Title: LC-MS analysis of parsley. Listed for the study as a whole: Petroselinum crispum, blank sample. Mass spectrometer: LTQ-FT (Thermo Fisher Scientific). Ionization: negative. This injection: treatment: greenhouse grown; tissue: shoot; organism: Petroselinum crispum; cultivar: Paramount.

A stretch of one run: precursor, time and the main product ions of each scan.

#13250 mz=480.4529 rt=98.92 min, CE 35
463.5221 100
462.3864 76
436.4640 59
464.4869 47
437.4602 41
418.3595 22
434.7875 22
438.4642 18
281.1728 18
419.5119 16
401.3192 15
331.1179 13
445.0467 13
168.9575 11

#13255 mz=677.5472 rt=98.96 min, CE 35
659.6964 100
615.7527 35
633.5958 21
658.9716 20
631.4201 19
641.6122 13
617.7495 10
613.1108 10
593.3428 6
268.9739 6
503.2119 6
619.5395 6
591.4620 5
353.3641 5

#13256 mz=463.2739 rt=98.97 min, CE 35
447.4464 100
445.3286 83
446.7887 73
448.3616 49
209.0382 18
419.2901 5
403.2814 5
444.2045 4
401.0632 3
457.1812 1
426.4281 1
458.6726 1
211.1040 1
333.3758 1

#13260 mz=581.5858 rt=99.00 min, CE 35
563.4396 100
537.4649 23
521.4513 16
564.4531 14
535.3299 14
493.4156 12
519.5848 10
545.5508 8
281.1121 8
561.4405 7
381.2050 6
495.3930 6
523.5433 6
547.5945 5

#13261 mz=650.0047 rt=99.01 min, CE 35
631.5129 100
605.4748 50
632.5325 33
633.5921 26
606.4507 22
591.7506 21
587.8549 20
603.4925 15
588.8218 13
592.4451 12
561.6310 11
590.5857 10
597.0164 8
607.6278 8

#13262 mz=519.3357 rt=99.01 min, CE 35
501.4011 100
503.4129 33
475.3951 32
502.4105 24
504.5207 12
265.1324 9
476.4596 8
266.2031 2
477.3460 2
433.1185 1
491.4431 1

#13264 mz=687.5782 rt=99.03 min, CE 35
641.5971 100
643.3293 7
651.1703 3
669.4319 2
642.5405 2
626.5495 2
668.7972 2
629.1894 2
437.4859 2
398.4774 2
667.2094 2
671.2127 1
343.3309 1
212.9341 1

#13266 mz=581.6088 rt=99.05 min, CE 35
563.5718 100
537.4516 28
535.5163 20
519.4517 19
521.6657 17
564.4952 16
523.6240 15
545.2802 12
483.4828 12
331.0918 12
507.6021 11
280.9494 9
381.0455 9
431.0419 8

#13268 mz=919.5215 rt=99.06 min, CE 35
773.5069 100
505.4340 18
487.4580 13
431.4561 5
875.4470 4
413.1020 3
882.6990 2
857.6912 2
631.9260 2
858.9805 2
813.9658 2
633.3354 1

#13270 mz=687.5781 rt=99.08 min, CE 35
641.6190 100
643.0813 5
643.8287 4
669.4910 4
666.8997 4
671.1696 4
281.2750 3
625.1970 2
271.2684 2
627.8483 2
651.1529 2
419.3922 2
607.6270 2
659.3842 1

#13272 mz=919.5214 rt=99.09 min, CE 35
773.5500 100
505.3533 16
487.2907 15
755.4464 12
772.8618 11
431.2432 8
413.3568 8
859.6422 2
677.3961 1
633.1553 1
710.5511 1
901.6393 1

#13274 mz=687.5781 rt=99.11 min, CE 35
642.7556 100
644.0673 15
642.1205 14
670.1022 7
671.8317 5
679.9406 3
671.1064 3
584.7880 2
277.2697 2
668.2877 2
672.5528 2
546.1929 2
609.0042 2
359.0648 2

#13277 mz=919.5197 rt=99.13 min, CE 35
774.5541 100
773.4405 31
506.4793 16
487.2222 9
505.4464 8
431.3073 8
756.5242 7
488.3512 6
413.4243 6
414.4372 5
432.3214 4
755.8011 3
877.6069 2
900.8785 1

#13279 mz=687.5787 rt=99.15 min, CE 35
642.6959 100
644.3065 11
641.8974 8
670.5455 8
669.0228 8
537.0092 6
669.8203 6
626.3848 5
671.9990 5
672.8560 5
603.8132 4
546.2176 4
619.4476 4
627.4904 3

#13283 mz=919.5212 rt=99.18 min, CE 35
774.4458 100
773.4207 27
505.2814 12
506.4108 10
756.5507 7
488.4037 6
487.3439 6
432.2840 5
431.1683 5
414.2287 4
413.3903 2
902.5049 1

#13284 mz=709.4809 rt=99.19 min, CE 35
279.2072 100
280.2693 37
447.3634 18
691.3964 6
448.3964 5
692.5747 4
446.7531 3
649.6688 3
665.8233 2
663.9625 2
509.4278 2
409.3583 1
656.2219 1
675.7749 1

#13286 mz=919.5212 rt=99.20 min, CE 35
775.5376 100
774.4270 36
489.3605 10
506.5706 9
757.6942 8
507.4237 8
487.2793 8
505.4492 7
773.3951 7
433.3397 6
432.3157 4
756.8461 4
431.3931 3
413.3757 3

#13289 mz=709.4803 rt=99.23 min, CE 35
279.2550 100
280.2643 37
447.3909 17
691.8270 9
448.4018 4
692.7276 3
649.3799 3
429.2125 2
650.5187 2
663.9269 2
466.9006 2
665.6440 1
678.1562 1
605.5615 1

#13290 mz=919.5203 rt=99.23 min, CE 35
775.5387 100
774.5704 35
487.3910 8
505.3111 8
488.3660 7
773.5504 6
431.2862 6
507.4077 6
489.3417 6
506.4749 6
413.4126 5
757.5377 5
432.3087 4
433.2469 4

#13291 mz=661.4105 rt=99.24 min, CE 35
616.5107 100
617.5449 74
644.1284 70
643.0335 52
598.3005 34
618.5763 31
615.6542 29
540.3205 24
580.5084 22
620.8124 18
634.8795 17
589.4839 15
646.1279 13
529.6067 11

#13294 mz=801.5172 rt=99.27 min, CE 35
505.3728 100
487.4137 80
413.3627 44
431.3533 23
727.5287 17
781.0436 8
783.3098 7
523.5478 6
559.3911 6
313.3796 5
415.3608 5
709.5241 4
761.1025 3
671.5584 3

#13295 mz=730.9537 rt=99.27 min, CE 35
496.1675 100
269.1811 98
281.0572 95
713.6513 88
710.9410 85
684.3159 82
480.9998 73
712.3345 68
671.5887 63
331.1618 63
531.0959 49
431.1711 47
362.4233 45
581.0792 43

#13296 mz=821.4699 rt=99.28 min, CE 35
775.2327 100
289.1503 78
802.4800 74
757.0783 59
761.4809 47
803.4442 41
675.5403 29
485.2357 26
759.4688 22
663.7718 21
776.9030 20
693.0297 19
307.2919 16
758.7581 15

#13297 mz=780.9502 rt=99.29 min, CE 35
762.7278 100
762.0562 40
744.4971 14
634.0900 10
734.3290 10
281.1971 10
268.9382 9
564.1255 8
581.1017 6
654.4219 6
381.0276 5
717.8333 5
419.0709 5
761.0687 5

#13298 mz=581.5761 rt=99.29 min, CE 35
563.4531 100
521.3454 27
537.3410 21
519.3835 17
381.4465 16
564.5491 15
493.2494 13
409.4896 12
281.0093 10
535.6271 10
439.3668 9
507.5320 9
465.7560 9
547.5738 8

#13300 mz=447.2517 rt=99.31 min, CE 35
279.2280 100
211.2050 2
185.0799 1

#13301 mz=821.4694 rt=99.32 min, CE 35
289.2750 100
803.6674 91
775.1331 85
802.7559 68
757.2300 65
249.1895 46
800.8702 38
761.8580 35
525.4438 33
307.2462 33
385.0284 32
791.8867 32
717.0190 28
731.4545 28

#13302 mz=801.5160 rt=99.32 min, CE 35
505.4039 100
487.3956 100
413.3773 55
431.3889 25
727.3370 7
559.2757 7
709.5059 5
523.3704 4
783.3141 3
780.9103 2
345.2294 2
267.1091 2
507.4208 2
560.5026 2

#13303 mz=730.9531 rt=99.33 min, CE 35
713.3649 100
381.0839 74
331.0606 73
281.1311 60
712.5134 60
563.4219 52
279.2736 51
319.0514 44
496.4290 42
686.5261 37
714.6179 34
671.0989 34
564.4963 31
651.7357 29

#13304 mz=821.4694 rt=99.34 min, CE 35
776.4727 100
803.6260 70
804.3757 52
786.6385 51
802.0126 32
737.0438 31
289.2486 30
778.1120 27
606.7522 19
762.0807 16
805.5264 16
758.1219 15
663.6952 13
563.8419 12

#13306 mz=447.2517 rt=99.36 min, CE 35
279.2220 100
211.2136 2
185.0461 1

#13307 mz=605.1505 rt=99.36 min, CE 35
269.0737 100
563.3013 53
473.2469 38
545.2285 28
587.4434 8
443.1896 5
311.1042 4
455.3830 2
559.4915 2
561.5667 1
454.7115 1
398.2639 1

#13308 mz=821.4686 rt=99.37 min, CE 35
803.3083 100
776.0522 95
758.1505 42
803.9109 42
777.5883 40
733.7249 39
786.7924 38
804.7712 36
719.1137 29
762.3867 29
772.5320 26
759.7155 25
564.7285 25
633.8457 24

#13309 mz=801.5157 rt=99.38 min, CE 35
505.3354 100
488.3293 87
506.3535 77
487.3659 73
413.3330 44
414.3929 34
431.4144 30
313.1721 17
432.3898 15
728.4899 10
314.3444 7
490.3084 6
710.6426 6
508.3696 5

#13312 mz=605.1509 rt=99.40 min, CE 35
269.0813 100
563.1795 68
545.1726 33
473.1843 31
587.4459 13
443.2538 6
311.1228 4
561.4746 4
586.5797 2
455.0986 2
268.1017 2
405.2351 2
543.6175 1
551.2407 1

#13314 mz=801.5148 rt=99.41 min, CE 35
505.2936 100
487.2314 90
506.3621 89
488.3314 77
413.3730 33
432.3868 29
414.3241 28
431.3471 25
756.2640 11
728.5331 10
313.1999 8
314.2512 8
784.4487 7
710.4152 4

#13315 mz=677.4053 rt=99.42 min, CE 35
659.5228 100
631.2789 77
615.7719 57
633.6290 40
555.4783 33
612.9331 31
619.4622 21
593.6047 21
658.6646 17
641.2835 14
632.5048 13
613.8348 13
617.5807 12
579.5257 12

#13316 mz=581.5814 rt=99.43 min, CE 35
563.5007 100
537.5005 32
521.6531 23
523.5034 19
519.5620 17
535.3859 17
437.4716 14
520.7911 11
509.3247 10
507.5983 9
505.3760 8
280.9956 8
431.2977 7
545.4460 7

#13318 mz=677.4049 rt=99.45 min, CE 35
659.4839 100
631.1345 51
612.8333 33
615.4586 27
641.5466 23
633.5883 20
617.0590 18
591.5983 15
631.9296 15
555.4352 11
589.6705 10
592.8535 8
497.4056 7
639.5029 7

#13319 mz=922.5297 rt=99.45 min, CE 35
776.5510 100
775.4491 37
774.7392 16
488.6801 11
508.3644 10
758.5828 10
507.4619 7
506.2889 5
891.2798 4
903.9849 3
432.7416 3
773.8565 3
756.5418 3
757.3741 2

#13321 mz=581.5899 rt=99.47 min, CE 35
563.5709 100
537.4020 38
521.3369 35
564.6041 18
535.4308 17
519.4522 15
491.3926 13
545.4146 11
255.2457 11
439.1161 10
341.1575 9
331.0627 8
493.4272 8
505.0019 7

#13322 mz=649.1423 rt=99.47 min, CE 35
605.2668 100
631.6777 22
591.5662 13
588.3588 11
630.4734 9
603.5602 9
514.1484 8
587.4977 8
595.1846 7
569.5127 6
594.5102 6
586.5588 6
510.8890 5
293.2222 5

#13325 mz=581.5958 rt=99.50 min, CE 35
563.4852 100
537.3696 37
519.4835 26
535.3732 24
523.4448 17
547.5925 13
505.2225 12
437.4359 11
521.4149 11
280.9448 10
507.4791 9
319.0284 9
520.5063 9
479.5719 8

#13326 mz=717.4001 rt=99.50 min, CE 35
700.6369 100
701.6307 47
462.3820 40
461.3082 20
681.2410 18
463.4270 15
673.5381 14
699.6169 13
698.3894 4
670.8437 3
293.2801 3
311.3138 3
455.0407 3
672.0738 3

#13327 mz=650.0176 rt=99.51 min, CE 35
631.6123 100
606.3925 58
605.5327 51
589.4230 50
587.6321 31
591.4960 25
632.5535 25
604.8314 19
603.9210 18
593.3134 14
588.3691 11
506.2302 11
407.2510 10
255.2896 9

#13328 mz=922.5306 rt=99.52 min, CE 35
776.5388 100
775.5461 48
507.4442 15
488.7177 15
774.8465 14
758.5978 8
773.8839 7
413.4842 7
433.4803 6
431.3564 5
506.3690 4
490.2446 3
508.3071 3
881.1627 3

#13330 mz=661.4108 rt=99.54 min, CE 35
615.3951 100
614.7785 33
539.2424 20
596.9648 18
597.6122 12
643.5751 12
617.2578 11
557.2175 9
642.9225 9
601.5071 8
599.6847 7
617.8891 7
555.5858 5
498.6622 5

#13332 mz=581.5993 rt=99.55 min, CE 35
563.6093 100
521.4857 27
537.4120 23
519.3239 21
523.4018 17
507.5992 12
547.6345 11
564.4249 9
520.4916 8
281.1072 7
545.4566 7
501.2357 6
483.1539 6
536.1209 6

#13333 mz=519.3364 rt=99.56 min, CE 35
501.4087 100
503.3367 42
475.3193 38
502.3825 34
265.0277 14
504.3918 14
476.3865 13
457.4549 4
478.3232 2
266.0771 2
306.7054 1
477.2591 1
463.4689 1

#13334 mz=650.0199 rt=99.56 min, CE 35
631.7444 100
605.7383 53
591.6978 44
632.6265 43
589.6337 31
606.5549 27
587.6248 26
605.0413 25
569.4976 25
603.5786 22
595.2480 17
613.4722 16
592.5570 15
588.6953 15

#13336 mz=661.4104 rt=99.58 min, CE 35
615.1391 100
643.4766 22
617.6464 20
539.1459 16
579.5302 11
597.4576 10
557.1468 9
481.3442 7
616.4650 7
641.1284 6
596.8261 6
555.0108 5
645.2955 5
433.4389 5

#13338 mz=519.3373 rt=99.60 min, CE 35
501.3769 100
502.4469 37
503.4189 37
475.3676 35
504.4438 18
476.3825 11
265.1165 11
457.4610 4
461.3726 3
477.2919 2
266.0829 2
459.1644 2
499.5215 1
483.4593 1

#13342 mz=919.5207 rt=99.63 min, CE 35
773.4708 100
505.3122 19
487.4019 11
431.3767 7
413.3703 7
755.5453 6

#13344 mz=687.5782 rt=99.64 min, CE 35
641.6102 100
669.3114 3
671.7151 2
667.0641 2
615.2933 2
642.9047 2
627.3548 2
643.5975 2
487.1433 2
423.2559 2
341.4124 1
656.4612 1
580.9996 1
667.9770 1

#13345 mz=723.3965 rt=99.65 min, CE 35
676.9833 100
249.2379 57
705.5436 52
209.1282 31
704.6868 28
676.2830 17
279.2858 16
445.1068 15
679.0316 15
677.8693 14
661.6302 13
484.9577 13
469.4628 12
633.9295 11

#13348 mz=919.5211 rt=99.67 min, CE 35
773.4970 100
505.3648 20
487.3625 12
431.3696 10
413.3794 6
755.4354 5

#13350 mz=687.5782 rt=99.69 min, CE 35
641.6382 100
627.2319 2
669.3208 2
643.4059 2
255.2817 2
339.4055 2
670.4476 2
642.4808 1
433.3146 1
666.8419 1
425.1761 1
405.1498 1
654.3140 1
607.2985 1

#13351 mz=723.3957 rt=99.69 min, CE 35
249.1750 100
677.1854 70
705.7086 42
704.7869 35
209.1702 29
676.5408 21
445.1201 20
485.0387 17
678.9062 15
663.6165 12
279.1829 11
678.2599 10
687.0607 9
662.7189 8

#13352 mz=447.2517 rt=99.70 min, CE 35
280.2769 100
279.2907 37
431.3885 3
429.5028 2
385.2979 1
185.0985 1
212.1513 1
390.2966 1

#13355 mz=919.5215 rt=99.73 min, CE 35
774.5486 100
773.6584 49
506.4286 16
505.3135 13
487.4062 8
431.2722 7
756.5275 7
488.3918 6
432.3712 6
413.3300 5
755.5049 3
414.1860 2
